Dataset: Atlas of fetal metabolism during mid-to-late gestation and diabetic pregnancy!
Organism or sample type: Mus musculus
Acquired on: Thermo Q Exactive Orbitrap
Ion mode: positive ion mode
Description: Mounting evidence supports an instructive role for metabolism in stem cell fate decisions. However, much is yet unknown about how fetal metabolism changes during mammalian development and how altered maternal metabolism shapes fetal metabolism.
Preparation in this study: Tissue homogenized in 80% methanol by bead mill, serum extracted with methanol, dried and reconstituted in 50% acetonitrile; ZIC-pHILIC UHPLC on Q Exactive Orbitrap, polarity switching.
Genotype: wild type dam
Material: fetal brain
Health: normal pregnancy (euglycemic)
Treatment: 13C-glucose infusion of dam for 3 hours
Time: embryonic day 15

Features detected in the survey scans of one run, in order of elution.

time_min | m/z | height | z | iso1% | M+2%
2.99 | 145.0971 | 1.3e4 | - | - | -
2.99 | 139.0753 | 1.1e4 | - | - | -
3.04 | 176.0915 | 1.8e5 | 1 | 9 | -
3.04 | 164.0374 | 1.2e5 | - | - | -
3.04 | 168.0653 | 9.6e4 | - | - | -
3.04 | 212.0621 | 9.5e4 | - | - | -
3.04 | 286.1027 | 8.8e4 | 1 | 15 | -
3.04 | 212.0120 | 8.8e4 | - | - | -
3.04 | 212.1309 | 7.8e4 | - | - | -
3.04 | 146.0085 | 5.9e4 | - | - | -
3.04 | 189.1232 | 3.7e4 | - | - | -
3.04 | 154.0607 | 3.1e4 | - | - | -
3.04 | 164.0667 | 2.9e4 | - | - | -
3.04 | 241.0000 | 1.5e4 | - | - | -
3.04 | 171.0882 | 1.2e4 | - | - | -
3.04 | 118.1227 | 1.2e4 | - | - | -
3.10 | 283.1031 | 1.8e5 | 1 | 12 | -
3.10 | 377.1447 | 3.8e4 | - | - | -
3.10 | 168.1017 | 3.6e4 | - | - | -
3.10 | 305.0849 | 2.7e4 | - | - | -
3.10 | 232.1145 | 2.6e4 | - | - | -
3.10 | 166.0441 | 2.2e4 | - | - | -
3.10 | 229.0816 | 2.1e4 | - | - | -
3.10 | 462.1503 | 2.1e4 | - | - | -
3.10 | 122.0271 | 1.7e4 | - | - | -
3.10 | 204.0325 | 1.4e4 | - | - | -
3.10 | 104.0723 | 1.4e4 | - | - | -
3.15 | 312.1295 | 1.3e5 | 1 | 13 | -
3.15 | 151.0613 | 1.1e5 | - | - | -
3.15 | 254.1017 | 1.1e5 | 1 | 22 | -
3.15 | 281.2945 | 1.0e5 | - | - | -
3.15 | 232.1420 | 1.9e4 | - | - | -
3.15 | 241.1045 | 1.6e4 | - | - | -
3.15 | 405.1986 | 1.5e4 | - | - | -
3.15 | 129.0658 | 1.1e4 | - | - | -
3.20 | 206.0809 | 2.0e5 | 1 | 14 | -
3.20 | 220.1540 | 1.0e5 | - | - | -
3.20 | 212.1268 | 9.4e4 | - | - | -
3.20 | 164.0916 | 7.3e4 | - | - | -
3.20 | 219.0182 | 5.2e4 | - | - | -
3.20 | 169.0606 | 4.8e4 | - | - | -
3.20 | 223.1074 | 3.7e4 | - | - | -
3.20 | 451.1712 | 2.1e4 | - | - | -
3.20 | 232.1914 | 2.0e4 | - | - | -
3.20 | 276.0837 | 1.9e4 | - | - | -
3.20 | 277.1387 | 1.7e4 | - | - | -
3.20 | 221.0150 | 1.7e4 | - | - | -
3.20 | 90.0553 | 1.6e4 | - | - | -
3.25 | 165.0860 | 1.1e5 | - | - | -
3.25 | 212.0596 | 1.0e5 | - | - | -
3.25 | 245.1122 | 5.1e4 | - | - | -
3.25 | 219.1337 | 4.9e4 | - | - | -
3.25 | 232.1174 | 2.2e4 | - | - | -
3.25 | 216.0664 | 2.1e4 | - | - | -
3.25 | 260.1601 | 2.1e4 | - | - | -
3.25 | 454.1896 | 1.8e4 | - | - | -
3.25 | 184.0579 | 1.7e4 | - | - | -
3.25 | 104.0427 | 1.6e4 | - | - | -
3.25 | 104.0592 | 1.4e4 | - | - | -
3.25 | 237.1229 | 1.3e4 | - | - | -
3.25 | 135.0665 | 1.3e4 | - | - | -
3.31 | 250.0504 | 1.8e5 | - | - | -
3.31 | 220.0812 | 1.4e5 | - | - | -
3.31 | 220.1510 | 1.3e5 | - | - | -
3.31 | 208.1179 | 9.7e4 | - | - | -
3.31 | 150.1123 | 9.4e4 | - | - | -
3.31 | 212.1747 | 6.8e4 | - | - | -
3.31 | 217.1181 | 6.3e4 | - | - | -
3.31 | 224.0912 | 5.3e4 | - | - | -
3.31 | 156.9983 | 5.2e4 | - | - | -
3.31 | 257.1121 | 4.8e4 | - | - | -
3.31 | 220.1031 | 4.8e4 | - | - | -
3.31 | 220.1605 | 2.9e4 | - | - | -
3.31 | 217.0821 | 2.4e4 | - | - | -
3.31 | 225.0899 | 1.8e4 | - | - | -
3.36 | 113.0348 | 1.7e5 | - | - | -
3.36 | 220.0297 | 1.5e5 | - | - | -
3.36 | 220.0948 | 2.9e4 | - | - | -
3.36 | 220.1384 | 2.9e4 | - | - | -
3.36 | 247.1286 | 2.2e4 | - | - | -
3.36 | 427.1539 | 1.8e4 | - | - | -
3.36 | 168.0960 | 1.7e4 | - | - | -
3.36 | 191.1023 | 1.5e4 | - | - | -
3.36 | 252.0480 | 1.5e4 | - | - | -
3.36 | 396.9153 | 1.5e4 | - | - | -
3.41 | 391.9599 | 1.8e4 | - | - | -
3.41 | 416.0269 | 1.8e4 | - | - | -
3.41 | 231.0838 | 1.6e4 | - | - | -
3.41 | 227.2114 | 1.3e4 | - | - | -
3.41 | 131.1066 | 1.1e4 | - | - | -
3.46 | 220.2036 | 1.6e5 | 1 | 10 | -
3.46 | 258.0733 | 1.5e5 | 1 | 11 | 8
3.46 | 279.1540 | 9.9e4 | - | - | -
3.46 | 261.1204 | 5.1e4 | - | - | -
3.46 | 265.1752 | 2.8e4 | - | - | -
3.46 | 346.0727 | 2.8e4 | - | - | -
3.46 | 134.0680 | 2.7e4 | - | - | -
3.46 | 163.0533 | 2.0e4 | - | - | -
3.46 | 150.1204 | 1.5e4 | - | - | -
3.46 | 151.0864 | 1.3e4 | - | - | -
3.52 | 202.1071 | 2.8e5 | 1 | 11 | -
3.52 | 461.2095 | 1.3e5 | 1 | 24 | -
3.52 | 246.1139 | 1.0e5 | - | - | -
3.52 | 256.1650 | 1.0e5 | - | - | -
3.52 | 251.0770 | 9.7e4 | - | - | -
3.52 | 453.1868 | 9.7e4 | - | - | -
3.52 | 390.2224 | 4.1e4 | - | - | -
3.52 | 342.2015 | 4.1e4 | - | - | -
3.52 | 88.0220 | 2.9e4 | - | - | -
3.52 | 98.0234 | 2.8e4 | - | - | -
3.52 | 264.0812 | 2.5e4 | - | - | -
3.52 | 323.0945 | 2.2e4 | - | - | -
3.52 | 274.1643 | 1.6e4 | - | - | -
3.52 | 171.0995 | 1.6e4 | - | - | -
3.52 | 191.0482 | 1.4e4 | - | - | -
3.57 | 228.2318 | 1.6e5 | 1 | 15 | -
3.57 | 220.0332 | 1.3e5 | - | - | -
3.57 | 212.0153 | 7.2e4 | - | - | -
3.57 | 221.1151 | 6.1e4 | - | - | -
3.57 | 178.0530 | 5.1e4 | - | - | -
3.57 | 228.2682 | 4.3e4 | - | - | -
3.57 | 242.1121 | 3.6e4 | - | - | -
3.57 | 220.0999 | 2.8e4 | - | - | -
3.57 | 133.9868 | 2.2e4 | - | - | -
3.57 | 262.1926 | 1.9e4 | - | - | -
3.57 | 479.1910 | 1.8e4 | - | - | -
3.57 | 245.1179 | 1.8e4 | - | - | -
3.57 | 225.1227 | 1.4e4 | - | - | -
3.57 | 143.0702 | 1.3e4 | - | - | -
3.57 | 134.0322 | 1.3e4 | - | - | -
3.57 | 305.1236 | 1.2e4 | - | - | -
3.62 | 220.1063 | 1.3e5 | - | - | -
3.62 | 324.0908 | 7.8e4 | - | - | -
3.62 | 210.0542 | 1.9e4 | - | - | -
3.62 | 262.1432 | 1.5e4 | - | - | -
3.62 | 135.0754 | 1.4e4 | - | - | -
3.68 | 220.1086 | 1.0e5 | - | - | -
3.68 | 182.0559 | 8.1e4 | - | - | -
3.68 | 90.0554 | 7.3e4 | - | - | -
3.68 | 236.1295 | 4.4e4 | - | - | -
3.68 | 248.1694 | 4.3e4 | - | - | -
3.68 | 139.0421 | 2.7e4 | - | - | -
3.68 | 355.1715 | 2.6e4 | - | - | -
3.68 | 302.3046 | 2.0e4 | - | - | -
3.68 | 469.1951 | 1.3e4 | - | - | -
3.73 | 245.1490 | 1.2e5 | 1 | 12 | -
3.73 | 184.0965 | 1.2e5 | 1 | 11 | -
3.73 | 245.0949 | 6.7e4 | - | - | -
3.73 | 180.0863 | 3.4e4 | - | - | -
3.73 | 270.0964 | 3.2e4 | - | - | -
3.73 | 128.0706 | 2.9e4 | - | - | -
3.73 | 271.0922 | 2.6e4 | - | - | -
3.78 | 220.1445 | 2.2e5 | 1 | 18 | -
3.78 | 146.0810 | 1.7e5 | - | - | -
3.78 | 276.1952 | 8.2e4 | - | - | -
3.78 | 190.0143 | 5.7e4 | - | - | -
3.78 | 258.1695 | 5.1e4 | - | - | -
3.78 | 210.2138 | 3.6e4 | - | - | -
3.78 | 210.1438 | 3.5e4 | - | - | -
3.78 | 126.0219 | 3.4e4 | - | - | -
3.78 | 220.1641 | 3.1e4 | - | - | -
3.78 | 220.1351 | 2.8e4 | - | - | -
3.78 | 314.1063 | 2.5e4 | - | - | -
3.78 | 244.1176 | 1.8e4 | - | - | -
3.78 | 234.9819 | 1.8e4 | - | - | -
3.78 | 293.2579 | 1.7e4 | - | - | -
3.78 | 126.0662 | 1.5e4 | - | - | -
3.78 | 300.2890 | 1.4e4 | - | - | -
3.78 | 130.0498 | 1.3e4 | - | - | -
3.78 | 295.1494 | 1.2e4 | - | - | -
3.78 | 247.1174 | 1.1e4 | - | - | -
3.84 | 192.0863 | 2.7e5 | 1 | 13 | 6
3.84 | 168.0321 | 2.2e5 | - | - | -
3.84 | 276.1799 | 1.5e5 | 1 | 15 | 11
3.84 | 333.1762 | 1.3e5 | 1 | 17 | -
3.84 | 171.0760 | 1.0e5 | - | - | -
3.84 | 195.0964 | 8.4e4 | - | - | -
3.84 | 215.1388 | 7.7e4 | - | - | -
3.84 | 253.0926 | 5.6e4 | - | - | -
3.84 | 114.0983 | 5.6e4 | - | - | -
3.84 | 146.1174 | 4.9e4 | - | - | -
3.84 | 185.0588 | 4.3e4 | - | - | -
3.84 | 136.0481 | 4.1e4 | - | - | -
3.84 | 114.0705 | 3.8e4 | - | - | -
3.84 | 114.0824 | 3.1e4 | - | - | -
3.84 | 115.0867 | 2.9e4 | - | - | -
3.84 | 401.1010 | 2.8e4 | - | - | -
3.84 | 182.0479 | 2.3e4 | - | - | -
3.84 | 354.2842 | 2.2e4 | - | - | -
3.84 | 169.0856 | 1.9e4 | - | - | -
3.84 | 230.1574 | 1.9e4 | - | - | -
3.84 | 124.0393 | 1.9e4 | - | - | -
3.84 | 176.0703 | 1.6e4 | - | - | -
3.84 | 347.1487 | 1.5e4 | - | - | -
3.89 | 144.0654 | 1.2e5 | - | - | -
3.89 | 325.1531 | 7.9e4 | - | - | -
3.89 | 103.0540 | 6.7e4 | - | - | -
3.89 | 227.1245 | 4.6e4 | - | - | -
3.89 | 326.1451 | 4.1e4 | - | - | -
3.89 | 200.0916 | 3.7e4 | - | - | -
